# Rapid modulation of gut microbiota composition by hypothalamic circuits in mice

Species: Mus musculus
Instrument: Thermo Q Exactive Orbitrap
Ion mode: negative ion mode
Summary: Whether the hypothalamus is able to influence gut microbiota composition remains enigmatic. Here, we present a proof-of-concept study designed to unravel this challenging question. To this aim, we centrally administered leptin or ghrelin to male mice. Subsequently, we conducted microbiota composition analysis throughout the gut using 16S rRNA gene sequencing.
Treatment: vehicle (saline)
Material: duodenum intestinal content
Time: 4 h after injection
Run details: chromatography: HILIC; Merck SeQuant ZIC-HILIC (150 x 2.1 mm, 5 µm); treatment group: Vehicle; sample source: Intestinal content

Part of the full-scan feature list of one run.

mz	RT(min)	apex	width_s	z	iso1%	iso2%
217.018	2.61	7.4e5	13	-	-	-
82.972	2.61	6.4e5	13	-	-	-
145.052	2.61	5.5e5	13	-	-	-
159.031	2.61	5.0e5	13	-	-	-
554.316	2.61	4.9e5	17	1	30	-
130.931	2.61	4.8e5	13	-	-	-
262.002	2.61	4.4e5	13	-	-	-
190.019	2.61	4.2e5	10	-	-	-
133.015	2.61	4.1e5	13	-	-	-
492.242	2.61	3.9e5	13	-	-	-
83.026	2.61	3.6e5	40	-	-	-
168.068	2.61	3.6e5	10	-	-	-
207.051	2.61	3.2e5	13	-	-	-
169.052	2.61	3.1e5	40	-	-	-
503.217	2.61	2.9e5	10	-	-	-
144.925	2.61	2.8e5	121	-	-	-
237.044	2.61	2.8e5	13	-	-	-
84.010	2.61	2.7e5	13	-	-	-
245.984	2.61	2.6e5	13	-	-	-
545.277	2.61	2.6e5	27	1	27	-
254.015	2.61	2.6e5	33	-	-	-
144.993	2.61	2.5e5	101	-	-	-
165.024	2.61	2.4e5	13	-	-	-
103.005	2.61	2.4e5	13	-	-	-
221.031	2.61	2.3e5	13	-	-	-
401.204	2.61	2.3e5	13	-	-	-
82.947	2.61	2.3e5	13	-	-	-
223.065	2.61	2.1e5	13	-	-	-
275.070	2.61	1.9e5	27	-	-	-
118.905	2.61	1.9e5	13	-	-	-
84.991	2.61	1.7e5	105	-	-	-
427.197	2.61	1.6e5	17	-	-	-
409.060	2.61	1.6e5	17	-	-	-
237.080	2.61	1.5e5	13	-	-	-
202.073	2.61	1.5e5	13	-	-	-
251.059	2.61	1.4e5	20	-	-	-
84.944	2.61	1.4e5	23	-	-	-
723.497	2.61	1.3e5	13	-	-	-
265.148	2.61	1.3e5	13	-	-	-
767.489	2.61	1.2e5	13	-	-	-
116.908	2.61	1.1e5	30	-	-	-
311.169	2.61	1.1e5	13	-	-	-
166.016	2.61	9.9e4	33	-	-	-
145.063	2.61	9.8e4	17	-	-	-
206.997	2.61	9.4e4	13	-	-	-
162.840	2.61	9.0e4	46	-	-	-
114.021	2.61	8.9e4	17	-	-	-
126.021	2.61	8.9e4	30	-	-	-
368.117	2.61	8.8e4	13	-	-	-
72.993	2.61	8.3e4	17	-	-	-
348.148	2.61	8.3e4	13	-	-	-
69.009	2.61	8.2e4	23	-	-	-
177.024	2.61	8.0e4	23	-	-	-
138.021	2.61	7.8e4	43	-	-	-
203.057	2.61	7.8e4	23	-	-	-
508.274	2.61	7.7e4	30	-	-	-
441.213	2.61	7.7e4	17	-	-	-
158.992	2.61	7.3e4	30	-	-	-
136.993	2.61	6.8e4	33	-	-	-
116.930	2.61	6.6e4	43	-	-	-
115.041	2.61	6.4e4	46	-	-	-
100.005	2.61	6.1e4	50	-	-	-
138.972	2.61	6.0e4	33	-	-	-
137.026	2.61	5.9e4	50	-	-	-
175.003	2.61	5.7e4	50	-	-	-
110.026	2.61	5.6e4	23	-	-	-
247.118	2.61	5.2e4	30	-	-	-
143.036	2.61	4.9e4	26	-	-	-
195.034	2.61	4.8e4	20	-	-	-
115.922	2.61	4.6e4	62	-	-	-
688.303	2.61	4.4e4	30	-	-	-
85.005	2.61	4.3e4	66	-	-	-
129.032	2.61	3.9e4	49	-	-	-
288.996	2.67	4.1e5	10	-	-	-
182.983	2.67	3.8e5	53	-	-	-
246.992	2.67	3.5e5	17	-	-	-
223.050	2.67	2.9e5	13	-	-	-
510.289	2.67	2.4e5	23	-	-	-
364.180	2.67	2.3e5	20	-	-	-
647.344	2.67	2.0e5	17	-	-	-
217.035	2.67	1.4e5	17	-	-	-
803.524	2.67	1.3e5	17	-	-	-
183.005	2.67	1.2e5	33	-	-	-
137.037	2.67	9.0e4	30	-	-	-
229.010	2.67	8.5e4	46	-	-	-
609.366	2.67	6.3e4	26	-	-	-
156.006	2.67	6.2e4	20	-	-	-
91.014	2.67	4.7e4	62	-	-	-
274.981	2.72	4.8e5	13	-	-	-
352.123	2.72	1.0e5	17	-	-	-
431.193	2.72	8.6e4	13	-	-	-
82.952	2.72	6.9e4	17	-	-	-
727.530	2.72	6.8e4	17	-	-	-
149.988	2.72	5.9e4	20	-	-	-
152.000	2.72	5.3e4	53	-	-	-
513.234	2.72	4.2e4	20	-	-	-
182.970	2.72	4.2e4	23	-	-	-
134.050	2.78	5.8e5	17	-	-	-
188.057	2.78	3.7e5	13	-	-	-
308.098	2.78	2.0e5	13	-	-	-
